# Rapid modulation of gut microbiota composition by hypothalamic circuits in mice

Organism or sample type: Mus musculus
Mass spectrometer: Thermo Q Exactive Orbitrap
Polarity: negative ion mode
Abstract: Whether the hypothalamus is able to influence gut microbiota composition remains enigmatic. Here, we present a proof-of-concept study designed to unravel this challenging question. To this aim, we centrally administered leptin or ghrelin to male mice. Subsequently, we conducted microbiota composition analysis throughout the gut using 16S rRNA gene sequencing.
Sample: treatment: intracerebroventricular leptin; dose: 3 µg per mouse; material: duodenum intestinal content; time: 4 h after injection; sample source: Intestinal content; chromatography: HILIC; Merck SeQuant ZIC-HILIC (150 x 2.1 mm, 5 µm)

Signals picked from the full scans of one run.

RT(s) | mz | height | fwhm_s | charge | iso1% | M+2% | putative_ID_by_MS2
570 | 218.9658 | 2.8e6 | 35 | 1 | 3 | 30 |
570 | 373.2096 | 2.7e6 | 13 | 1 | 20 | - | C16H29N4O6-
570 | 409.1862 | 1.8e6 | 13 | 1 | 14 | 29 |
576 | 133.0156 | 6.1e7 | 55 | 1 | 4 | 1 |
576 | 226.9970 | 6.1e6 | 36 | - | - | - |
576 | 61.9883 | 5.4e6 | 32 | - | - | - |
576 | 385.2096 | 2.1e6 | 13 | 1 | 15 | - |
576 | 116.0730 | 1.9e6 | 10 | - | - | - |
576 | 293.1143 | 1.6e6 | 13 | - | - | - |
576 | 245.1144 | 1.3e6 | 19 | 1 | 12 | - |
576 | 316.1516 | 1.1e6 | 13 | - | - | - |
576 | 126.9372 | 1.1e6 | 77 | - | - | - |
580 | 231.1354 | 1.6e6 | 19 | 1 | 10 | - |
583 | 91.0044 | 1.7e8 | 32 | 1 | 0 | - |
583 | 343.1991 | 6.0e6 | 13 | 1 | 15 | - |
583 | 379.1757 | 4.7e6 | 13 | 1 | 15 | 29 |
583 | 92.0078 | 4.0e6 | 23 | - | - | - |
583 | 305.0182 | 2.2e6 | 13 | - | - | - |
583 | 258.1457 | 2.2e6 | 16 | 1 | 13 | - |
583 | 244.1304 | 2.2e6 | 10 | - | - | - |
586 | 217.1199 | 7.8e6 | 13 | 1 | 10 | - |
586 | 251.1038 | 3.8e6 | 13 | 1 | 12 | - |
586 | 219.0814 | 1.2e6 | 19 | - | - | - |
586 | 257.8193 | 1.2e6 | 19 | - | - | - |
586 | 255.8222 | 1.1e6 | 19 | - | - | - |
586 | 253.0961 | 1.0e6 | 19 | - | - | - |
589 | 278.1146 | 1.2e6 | 10 | - | - | - |
593 | 215.0336 | 1.2e7 | 13 | 1 | 5 | 30 |
593 | 80.9754 | 1.1e7 | 26 | - | - | - |
593 | 225.0622 | 8.4e6 | 13 | 1 | 6 | - |
593 | 179.0572 | 5.6e6 | 13 | 1 | 7 | - |
593 | 124.0087 | 2.9e6 | 13 | - | - | - |
593 | 242.0521 | 1.8e6 | 13 | - | - | - |
593 | 288.1564 | 1.5e6 | 19 | 1 | 17 | - |
596 | 180.0677 | 2.4e7 | 13 | - | - | - |
596 | 529.2619 | 3.2e6 | 13 | 1 | 24 | - |
596 | 322.1410 | 1.1e6 | 13 | - | - | - |
599 | 297.1455 | 1.2e6 | 10 | - | - | - |
602 | 162.0784 | 1.2e7 | 13 | 1 | 6 | - |
602 | 152.0495 | 2.0e6 | 13 | - | - | - |
602 | 251.1038 | 1.3e6 | 13 | - | - | - |
605 | 174.0417 | 2.3e6 | 16 | 1 | 6 | - |
608 | 315.1676 | 1.3e6 | 13 | 1 | 15 | - |
612 | 91.0044 | 1.7e8 | 32 | - | - | - |
612 | 134.0189 | 2.3e6 | 54 | - | - | - |
612 | 487.2518 | 1.3e6 | 13 | - | - | - |
615 | 80.9753 | 3.2e7 | 25 | - | - | - |
615 | 82.9723 | 1.3e7 | 13 | - | - | - |
615 | 231.9321 | 1.1e7 | 35 | - | - | - |
615 | 61.9883 | 5.5e6 | 41 | - | - | - |
615 | 117.0207 | 4.8e6 | 54 | 1 | 5 | - |
615 | 160.8431 | 3.7e6 | 19 | 1 | 2 | 88 |
615 | 115.0050 | 2.6e6 | 77 | 1 | 5 | - |
615 | 197.8087 | 2.2e6 | 13 | - | - | - |
615 | 195.8116 | 1.6e6 | 19 | - | - | - |
615 | 187.9427 | 1.2e6 | 35 | - | - | - |
615 | 182.9976 | 1.1e6 | 13 | - | - | - |
615 | 101.0255 | 1.0e6 | 13 | - | - | - |
615 | 164.8371 | 9.9e5 | 19 | - | - | - |
615 | 244.1304 | 9.6e5 | 13 | - | - | - |
618 | 152.9970 | 2.5e6 | 13 | - | - | - |
621 | 254.9818 | 1.3e7 | 22 | 1 | 6 | 5 |
621 | 93.0086 | 1.9e6 | 13 | - | - | - |
621 | 185.0229 | 1.4e6 | 13 | - | - | - |
624 | 173.0941 | 1.8e6 | 10 | - | - | - |
627 | 309.0585 | 2.3e6 | 9 | - | - | - |
627 | 120.0138 | 1.8e6 | 35 | - | - | - |
631 | 128.0367 | 4.8e6 | 67 | - | - | - |
631 | 366.0802 | 4.6e6 | 13 | - | - | - |
631 | 190.0189 | 1.6e6 | 19 | - | - | - |
631 | 154.9998 | 1.2e6 | 35 | - | - | - |
631 | 209.0672 | 9.5e5 | 25 | 1 | 11 | - |
634 | 111.0213 | 2.3e6 | 35 | 1 | 5 | - |
637 | 217.1198 | 1.5e6 | 13 | 1 | 10 | - |
640 | 130.0886 | 3.7e6 | 38 | 1 | 6 | - |
640 | 206.1039 | 2.1e6 | 19 | 1 | 9 | - |
643 | 164.0727 | 3.3e6 | 41 | 1 | 10 | - |
643 | 148.0450 | 3.0e6 | 45 | - | - | - |
643 | 118.9320 | 1.1e6 | 16 | - | - | - |
647 | 91.0044 | 2.1e8 | 60 | 1 | 0 | - |
647 | 380.8438 | 4.7e6 | 16 | - | - | - |
647 | 464.8048 | 1.8e6 | 16 | - | - | - |
647 | 382.8416 | 1.4e6 | 16 | - | - | - |
650 | 128.9609 | 1.5e8 | 22 | 1 | 2 | 8 |
650 | 296.8822 | 1.1e7 | 16 | 1 | 5 | 19 |
650 | 212.9216 | 9.5e6 | 19 | 1 | 3 | 13 |
650 | 548.7652 | 1.0e6 | 16 | - | - | - |
653 | 91.0072 | 1.7e6 | 86 | 1 | 6 | - |
653 | 128.9660 | 1.2e6 | 22 | - | - | - |
656 | 207.9695 | 2.5e7 | 13 | - | - | - |
656 | 286.9779 | 8.4e6 | 10 | - | - | - |
659 | 124.0087 | 2.4e8 | 13 | 1 | 2 | 4 |
659 | 128.0366 | 2.1e6 | 13 | - | - | - |
659 | 125.0081 | 1.8e6 | 13 | - | - | - |
666 | 74.0248 | 1.4e6 | 13 | 1 | 6 | - |
666 | 160.0627 | 1.3e6 | 13 | - | - | - |
666 | 130.0521 | 1.1e6 | 16 | - | - | - |
669 | 118.0524 | 1.1e8 | 13 | 1 | 5 | 1 |
669 | 133.0155 | 4.1e7 | 29 | 1 | 3 | 1 | C4H5O5-
669 | 123.0628 | 8.3e6 | 13 | - | - | - |
669 | 61.9883 | 4.1e6 | 9 | - | - | - |
669 | 215.1042 | 3.6e6 | 13 | - | - | - |
669 | 331.1624 | 2.8e6 | 13 | - | - | - |
669 | 231.9320 | 2.6e6 | 16 | - | - | - |
669 | 304.1513 | 2.4e6 | 13 | - | - | - | C12H22N3O6-
669 | 170.0139 | 2.3e6 | 13 | - | - | - |
669 | 135.0314 | 1.7e6 | 22 | - | - | - |
669 | 173.0100 | 1.7e6 | 13 | 1 | 7 | - |
669 | 274.1406 | 1.4e6 | 13 | - | - | - |
669 | 72.0092 | 1.3e6 | 13 | - | - | - |
669 | 154.9998 | 1.2e6 | 13 | 1 | 5 | - |
669 | 345.1782 | 1.1e6 | 13 | - | - | - |
672 | 196.0292 | 1.5e6 | 13 | - | - | - |
672 | 302.1358 | 1.5e6 | 13 | - | - | - |
672 | 195.0517 | 1.2e6 | 32 | - | - | - |
672 | 237.0884 | 1.2e6 | 13 | - | - | - |
675 | 93.0087 | 2.1e6 | 77 | - | - | - |
678 | 130.0634 | 1.0e8 | 13 | 1 | 4 | - |
678 | 88.0410 | 2.5e7 | 13 | 1 | 3 | - |
678 | 245.0433 | 1.0e7 | 13 | - | - | - | C6H14O8P-
678 | 261.1314 | 1.0e7 | 9 | - | - | - |
678 | 176.0686 | 2.7e6 | 13 | - | - | - |
678 | 198.0503 | 1.3e6 | 13 | - | - | - |
678 | 131.0604 | 1.2e6 | 13 | - | - | - |
682 | 110.9867 | 6.8e6 | 13 | - | - | - |
685 | 159.0786 | 7.6e6 | 13 | 1 | 5 | - |
685 | 203.1043 | 2.1e6 | 13 | - | - | - |
685 | 112.0530 | 1.8e6 | 19 | - | - | - |
688 | 108.0137 | 3.9e6 | 13 | - | - | - |
691 | 91.0044 | 2.0e8 | 51 | - | - | - |
691 | 146.0471 | 1.1e8 | 13 | 1 | 5 | - |
691 | 214.0340 | 1.0e7 | 10 | - | - | - |
691 | 128.0367 | 5.5e6 | 16 | - | - | - |
691 | 168.0289 | 1.9e6 | 10 | - | - | - |
694 | 236.0156 | 7.5e6 | 13 | - | - | - |
698 | 112.9871 | 2.1e8 | 22 | 1 | 2 | 1 |
698 | 248.9607 | 4.6e7 | 19 | 1 | 4 | - |
698 | 180.9741 | 4.6e7 | 19 | 1 | 3 | 1 |
698 | 316.9483 | 2.6e7 | 19 | 1 | 6 | 2 |
698 | 384.9356 | 1.5e7 | 16 | 1 | 7 | 2 |
698 | 452.9227 | 8.6e6 | 13 | 1 | 7 | 3 |
698 | 306.0765 | 6.2e6 | 13 | 1 | 10 | 4 |
698 | 520.9095 | 4.7e6 | 13 | 1 | 10 | - |
698 | 328.0586 | 4.4e6 | 13 | - | - | - |
698 | 588.8978 | 3.1e6 | 13 | 1 | 13 | 6 |
698 | 656.8861 | 1.8e6 | 13 | 1 | 12 | - |
698 | 464.0335 | 1.1e6 | 10 | - | - | - |
701 | 112.9829 | 1.3e6 | 22 | - | - | - |
701 | 724.8742 | 1.0e6 | 13 | 1 | 18 | - |
704 | 112.0530 | 1.9e6 | 26 | - | - | - |
704 | 225.0621 | 1.0e6 | 13 | - | - | - |
707 | 91.0016 | 1.5e6 | 35 | - | - | - |
710 | 145.0631 | 1.5e7 | 13 | 1 | 5 | - |
710 | 213.0500 | 6.7e6 | 13 | - | - | - |
710 | 281.0366 | 2.3e6 | 13 | - | - | - |
710 | 349.0244 | 1.5e6 | 13 | - | - | - |
710 | 323.0287 | 1.2e6 | 13 | 1 | 13 | - |
717 | 93.0086 | 1.8e6 | 13 | - | - | - |
720 | 131.0475 | 2.7e7 | 10 | 1 | 4 | - |
720 | 189.0890 | 4.0e6 | 13 | - | - | - |
720 | 172.0238 | 2.2e6 | 10 | - | - | - |
720 | 199.0345 | 2.0e6 | 10 | - | - | - |
720 | 113.0370 | 9.7e5 | 10 | - | - | - |
723 | 61.9883 | 2.5e6 | 10 | - | - | - |
723 | 195.0518 | 2.1e6 | 90 | 1 | 8 | - | C6H11O7-
726 | 132.0315 | 1.9e7 | 10 | 1 | 4 | - |
726 | 137.0419 | 1.4e6 | 13 | - | - | - |
730 | 61.9883 | 2.8e6 | 19 | - | - | - |
733 | 219.0992 | 2.3e6 | 16 | 1 | 9 | - |
739 | 359.1687 | 1.2e6 | 10 | - | - | - |
742 | 128.0367 | 3.8e6 | 32 | - | - | - |
742 | 91.0014 | 1.5e6 | 42 | - | - | - |
749 | 175.0734 | 3.3e6 | 19 | 1 | 5 | - |
752 | 112.0530 | 3.0e6 | 51 | - | - | - |
755 | 174.0895 | 1.0e7 | 13 | 1 | 6 | - |
755 | 131.0839 | 2.3e6 | 13 | - | - | - |
755 | 237.0844 | 1.1e6 | 13 | - | - | - |
759 | 91.0044 | 2.2e8 | 26 | 1 | 0 | - |
762 | 128.0367 | 5.7e6 | 29 | - | - | - |
762 | 231.9320 | 2.1e6 | 58 | - | - | - |
762 | 80.9753 | 1.1e6 | 61 | - | - | - |
765 | 91.0045 | 1.8e8 | 13 | 1 | 0 | - |
765 | 214.0494 | 2.4e7 | 13 | 1 | 5 | - |
768 | 232.0942 | 1.3e6 | 13 | - | - | - |
771 | 133.0156 | 1.5e7 | 83 | 1 | 4 | 1 |
771 | 91.0073 | 1.5e6 | 32 | - | - | - |
775 | 96.9705 | 4.8e6 | 16 | - | - | - |
775 | 61.9883 | 3.9e6 | 32 | - | - | - |
775 | 142.9762 | 1.1e6 | 16 | - | - | - |
778 | 89.0251 | 5.0e6 | 71 | - | - | - |
781 | 205.0836 | 2.3e6 | 19 | 1 | 8 | - |
781 | 216.0995 | 1.1e6 | 10 | - | - | - |
787 | 91.0016 | 1.2e6 | 42 | - | - | - |
791 | 112.0530 | 4.0e6 | 29 | - | - | - |
794 | 61.9883 | 4.1e6 | 22 | - | - | - |
794 | 93.0086 | 2.0e6 | 90 | - | - | - |
794 | 246.1096 | 9.9e5 | 13 | - | - | - |
797 | 267.1462 | 1.5e6 | 13 | 1 | 13 | - |
810 | 302.1014 | 5.1e7 | 13 | 1 | 9 | 2 |
810 | 242.0803 | 5.2e6 | 13 | 1 | 7 | - | C7H17NO6P-
810 | 559.2048 | 2.4e6 | 13 | 1 | 19 | - |
816 | 161.0579 | 1.4e6 | 13 | 1 | 6 | - |
819 | 61.9883 | 3.9e6 | 13 | - | - | - |
819 | 231.9320 | 1.4e6 | 58 | - | - | - |
823 | 89.0251 | 5.0e6 | 26 | - | - | - |
826 | 91.0044 | 1.9e8 | 22 | - | - | - |
826 | 112.0530 | 3.9e6 | 93 | - | - | - |
826 | 218.0788 | 1.0e6 | 13 | - | - | - |
829 | 80.9753 | 1.0e6 | 26 | - | - | - |
835 | 93.0087 | 2.0e6 | 61 | - | - | - |
835 | 91.0072 | 1.4e6 | 38 | 1 | 7 | - |
835 | 232.0942 | 1.1e6 | 13 | - | - | - |
839 | 191.0683 | 3.0e6 | 16 | 1 | 7 | - |
842 | 61.9883 | 4.7e6 | 35 | - | - | - |
845 | 128.0367 | 7.3e6 | 77 | 1 | 5 | - |
848 | 91.0044 | 2.3e8 | 32 | - | - | - |
858 | 146.9672 | 1.5e6 | 48 | - | - | - |
864 | 92.0077 | 5.4e6 | 138 | - | - | - |
868 | 61.9883 | 4.6e6 | 26 | - | - | - |
874 | 89.0251 | 5.1e6 | 51 | - | - | - |
877 | 228.0650 | 3.0e7 | 19 | 1 | 6 | 1 |
877 | 168.0442 | 4.7e6 | 19 | 1 | 3 | - |
877 | 411.1306 | 1.1e6 | 16 | 1 | 12 | - |
893 | 89.0251 | 5.1e6 | 32 | - | - | - |
896 | 91.0044 | 2.2e8 | 54 | 1 | 2 | - |
896 | 128.0367 | 6.1e6 | 32 | - | - | - |
900 | 61.9883 | 3.9e6 | 26 | - | - | - |
900 | 80.9753 | 1.1e6 | 122 | - | - | - |
903 | 194.9283 | 1.4e7 | 10 | - | - | - |
903 | 231.9320 | 1.3e6 | 80 | 1 | 4 | - |
903 | 196.9240 | 1.1e6 | 10 | - | - | - |
906 | 96.9610 | 9.8e6 | 16 | - | - | - |
912 | 112.0530 | 2.8e6 | 19 | - | - | - |
925 | 91.0044 | 2.0e8 | 29 | - | - | - |
928 | 112.0530 | 2.8e6 | 35 | - | - | - |
938 | 61.9883 | 5.3e6 | 51 | - | - | - |
941 | 91.0073 | 1.5e6 | 29 | - | - | - |
944 | 91.0044 | 2.1e8 | 16 | 1 | 2 | 1 |
944 | 128.0367 | 5.1e6 | 148 | - | - | - |
948 | 253.1307 | 9.7e5 | 13 | 1 | 10 | - | C11H17N4O3-
954 | 146.9672 | 3.0e6 | 45 | - | - | - |
961 | 91.0017 | 1.9e6 | 35 | - | - | - |
967 | 154.0635 | 3.0e7 | 16 | 1 | 7 | - |
967 | 61.9883 | 5.5e6 | 16 | - | - | - |
967 | 89.0251 | 5.3e6 | 80 | - | - | - |
967 | 163.0746 | 3.7e6 | 16 | - | - | - |
967 | 217.0583 | 3.2e6 | 16 | 1 | 7 | - |
967 | 309.1316 | 2.1e6 | 10 | - | - | - |
973 | 91.0044 | 2.2e8 | 32 | - | - | - |
973 | 112.0530 | 2.3e6 | 29 | - | - | - |
989 | 173.1054 | 8.9e6 | 13 | 1 | 6 | - |
993 | 112.0530 | 2.3e6 | 80 | - | - | - |
1006 | 91.0044 | 2.1e8 | 42 | - | - | - |
1015 | 89.0251 | 5.5e6 | 112 | - | - | - |
1025 | 61.9883 | 5.3e6 | 29 | - | - | - |
1034 | 92.0077 | 5.1e6 | 90 | - | - | - |
1060 | 91.0044 | 2.2e8 | 23 | - | - | - |
1063 | 61.9883 | 5.8e6 | 52 | - | - | - |
1066 | 130.0886 | 1.5e6 | 13 | - | - | - |
1066 | 111.0213 | 1.1e6 | 29 | - | - | - |
1076 | 91.0044 | 2.2e8 | 16 | 1 | 2 | - |
1076 | 128.0367 | 4.2e6 | 58 | - | - | - |
1083 | 112.0530 | 1.9e6 | 48 | - | - | - |
1086 | 61.9883 | 5.4e6 | 23 | - | - | - |
1096 | 91.0044 | 2.0e8 | 13 | 1 | 3 | - |
1099 | 61.9883 | 5.6e6 | 32 | - | - | - |
1102 | 91.0044 | 2.1e8 | 16 | 1 | 2 | - |
1105 | 246.1461 | 1.1e6 | 13 | - | - | - | C10H20N3O4-
1128 | 128.0367 | 4.2e6 | 55 | - | - | - |
1134 | 61.9883 | 5.6e6 | 32 | - | - | - |
1137 | 91.0015 | 1.7e6 | 45 | - | - | - |
1153 | 91.0044 | 2.2e8 | 29 | - | - | - |
1170 | 160.8432 | 2.8e6 | 58 | - | - | - |
1182 | 160.8432 | 3.2e6 | 22 | - | - | - |
1182 | 91.0015 | 1.8e6 | 45 | - | - | - |
1185 | 91.0044 | 2.3e8 | 55 | - | - | - |
1189 | 214.8808 | 2.4e6 | 80 | - | - | - |
1192 | 61.9883 | 5.6e6 | 77 | - | - | - |
1192 | 89.0252 | 5.1e6 | 32 | - | - | - |
1195 | 118.0524 | 1.5e6 | 13 | - | - | - |
1195 | 130.0886 | 1.3e6 | 13 | - | - | - |
1195 | 111.0214 | 1.1e6 | 35 | - | - | - |
1198 | 92.0077 | 5.4e6 | 58 | - | - | - |
1208 | 89.0252 | 5.4e6 | 29 | - | - | - |
1208 | 93.0087 | 2.3e6 | 90 | - | - | - |
1211 | 160.8433 | 3.7e6 | 32 | - | - | - |
1211 | 112.0530 | 1.6e6 | 119 | - | - | - |
1224 | 128.0367 | 4.2e6 | 48 | - | - | - |
1230 | 174.9571 | 3.0e6 | 42 | 1 | 3 | 1 |
1237 | 160.8432 | 3.4e6 | 16 | - | - | - |
1240 | 89.0252 | 4.8e6 | 29 | - | - | - |
1240 | 128.0367 | 3.6e6 | 16 | - | - | - |
1250 | 91.0044 | 2.3e8 | 42 | - | - | - |
1259 | 91.0016 | 1.8e6 | 61 | - | - | - |
1266 | 61.9883 | 5.6e6 | 51 | - | - | - |
1285 | 89.0252 | 5.2e6 | 90 | - | - | - |
1288 | 91.0044 | 2.2e8 | 13 | 1 | 3 | 1 |
1288 | 130.0886 | 1.2e6 | 13 | - | - | - |
1295 | 91.0044 | 2.4e8 | 16 | 1 | 2 | 1 |
1295 | 160.8432 | 5.1e6 | 64 | - | - | - |
1295 | 162.8403 | 4.8e6 | 303 | - | - | - |
1295 | 80.9753 | 1.8e6 | 26 | - | - | - |
1304 | 61.9883 | 4.9e6 | 16 | - | - | - |
1308 | 61.9883 | 5.7e6 | 64 | - | - | - |
1334 | 91.0044 | 2.3e8 | 13 | - | - | - |
1337 | 128.0367 | 3.9e6 | 71 | - | - | - |
1356 | 93.0089 | 1.9e6 | 23 | - | - | - |
1366 | 91.0044 | 2.3e8 | 36 | - | - | - |
1366 | 160.8431 | 3.8e6 | 71 | - | - | - |
1372 | 61.9883 | 5.7e6 | 45 | - | - | - |
1376 | 89.0251 | 5.1e6 | 64 | - | - | - |
1388 | 80.9753 | 1.1e6 | 190 | - | - | - |
1395 | 91.0044 | 2.3e8 | 26 | 1 | 2 | - |
1398 | 146.9673 | 8.9e6 | 409 | 1 | 0 | - |
1427 | 61.9883 | 5.4e6 | 35 | - | - | - |
1437 | 91.0044 | 2.2e8 | 16 | - | - | - |
1437 | 243.8994 | 1.5e6 | 119 | - | - | - |
1440 | 160.8431 | 3.1e6 | 26 | - | - | - |
1450 | 91.0044 | 2.0e8 | 13 | 1 | 0 | - |
1453 | 89.0251 | 4.9e6 | 154 | - | - | - |
1456 | 61.9883 | 5.7e6 | 48 | - | - | - |
1466 | 91.0044 | 2.2e8 | 22 | 1 | 2 | - |
1466 | 61.9883 | 5.6e6 | 22 | - | - | - |
1482 | 128.0366 | 4.6e6 | 177 | - | - | - |
1511 | 146.9672 | 9.0e6 | 61 | - | - | - |
1514 | 216.8773 | 1.9e6 | 74 | - | - | - |
1517 | 241.8992 | 1.4e6 | 74 | - | - | - |
1520 | 91.0017 | 1.5e6 | 49 | - | - | - |
1523 | 91.0014 | 1.6e6 | 48 | - | - | - |
1527 | 91.0044 | 2.2e8 | 42 | - | - | - |
1533 | 214.8807 | 6.8e6 | 77 | 1 | 3 | - |
1533 | 61.9883 | 6.6e6 | 48 | - | - | - |
1540 | 117.0207 | 2.1e7 | 10 | 1 | 5 | - |
1540 | 128.0367 | 1.6e7 | 16 | 1 | 5 | - |
1540 | 82.9724 | 5.8e6 | 10 | - | - | - |
1540 | 197.8087 | 3.4e6 | 13 | - | - | - |
1540 | 130.0886 | 3.2e6 | 10 | - | - | - |
1540 | 195.0517 | 2.9e6 | 10 | - | - | - |
1540 | 207.0516 | 2.8e6 | 10 | 1 | 7 | - | C7H11O7-
1540 | 93.0088 | 2.1e6 | 23 | - | - | - |
1540 | 105.0205 | 2.1e6 | 13 | - | - | - |
1540 | 115.0050 | 1.7e6 | 13 | - | - | - |
1540 | 128.9343 | 1.2e6 | 16 | - | - | - |
1540 | 219.0150 | 1.2e6 | 10 | - | - | - |
1540 | 134.0485 | 1.1e6 | 36 | - | - | - |
1540 | 218.9657 | 1.0e6 | 13 | - | - | - |
1540 | 130.0522 | 9.5e5 | 13 | - | - | - |
1543 | 91.0044 | 2.1e8 | 36 | - | - | - |
1543 | 160.8432 | 1.3e7 | 48 | 1 | 2 | 95 |
1543 | 164.8372 | 3.8e6 | 42 | 1 | 2 | 10 |
1543 | 195.8116 | 2.5e6 | 13 | - | - | - |
1543 | 135.0326 | 2.1e6 | 84 | 1 | 5 | - |
1543 | 118.0523 | 1.9e6 | 16 | - | - | - |
1543 | 209.0673 | 1.8e6 | 13 | - | - | - |
1543 | 255.8222 | 1.7e6 | 32 | - | - | - |
1543 | 257.8192 | 1.6e6 | 35 | - | - | - |
1543 | 199.8057 | 1.5e6 | 13 | - | - | - |
1549 | 187.8620 | 1.4e7 | 235 | - | - | - |
1549 | 159.8797 | 1.1e6 | 248 | - | - | - |
1553 | 189.8590 | 9.2e6 | 244 | - | - | - |
1553 | 191.8560 | 1.4e6 | 219 | - | - | - |
1556 | 93.0086 | 2.0e6 | 100 | - | - | - |
1575 | 91.0044 | 2.0e8 | 48 | 1 | 0 | - |
1575 | 128.0367 | 5.6e6 | 22 | - | - | - |
1578 | 92.0077 | 4.5e6 | 129 | - | - | - |
1598 | 146.9672 | 1.2e7 | 87 | 1 | 0 | - |
1610 | 146.9672 | 1.2e7 | 90 | - | - | - |
1610 | 89.0251 | 3.7e6 | 173 | - | - | - |
1626 | 91.0044 | 1.7e8 | 22 | - | - | - |
1626 | 164.8371 | 1.6e6 | 138 | - | - | - |
1626 | 93.0088 | 1.6e6 | 13 | 1 | 3 | - |
1633 | 160.8432 | 5.6e6 | 97 | - | - | - |
1633 | 128.0367 | 2.6e6 | 29 | - | - | - |
1636 | 91.0044 | 1.8e8 | 26 | 1 | 0 | - |
1655 | 91.0044 | 1.7e8 | 13 | - | - | - |
1668 | 128.0367 | 3.5e6 | 39 | - | - | - |
1675 | 61.9883 | 1.0e7 | 77 | - | - | - |
1684 | 61.9884 | 9.0e6 | 13 | - | - | - |
1684 | 91.0017 | 1.2e6 | 87 | - | - | - |
1697 | 91.0044 | 1.4e8 | 32 | 1 | 0 | - |
1697 | 61.9883 | 1.0e7 | 10 | 1 | 0 | 1 |
1704 | 92.0077 | 3.1e6 | 32 | - | - | - |
1713 | 160.8432 | 3.7e6 | 71 | - | - | - |
1713 | 128.0366 | 2.3e6 | 22 | - | - | - |
1726 | 80.9753 | 9.9e5 | 48 | - | - | - |
1739 | 91.0044 | 1.2e8 | 45 | - | - | - |
1739 | 61.9883 | 1.1e7 | 48 | - | - | - |
1739 | 86.0001 | 1.1e6 | 39 | - | - | - |
1752 | 121.9454 | 1.0e6 | 251 | - | - | - |
1758 | 80.9753 | 1.1e6 | 26 | - | - | - |
1761 | 128.0367 | 2.0e6 | 29 | - | - | - |
1774 | 91.0044 | 9.9e7 | 22 | - | - | - |
1777 | 61.9883 | 1.1e7 | 19 | - | - | - |
1787 | 92.0077 | 2.0e6 | 29 | - | - | - |
1794 | 149.9957 | 4.9e6 | 145 | - | - | - |
1794 | 128.0366 | 1.8e6 | 48 | - | - | - |
1794 | 80.9753 | 1.2e6 | 32 | - | - | - |
1816 | 61.9883 | 8.5e6 | 16 | - | - | - |
1816 | 80.9753 | 1.3e6 | 26 | - | - | - |
1832 | 80.9753 | 1.2e6 | 32 | - | - | - |
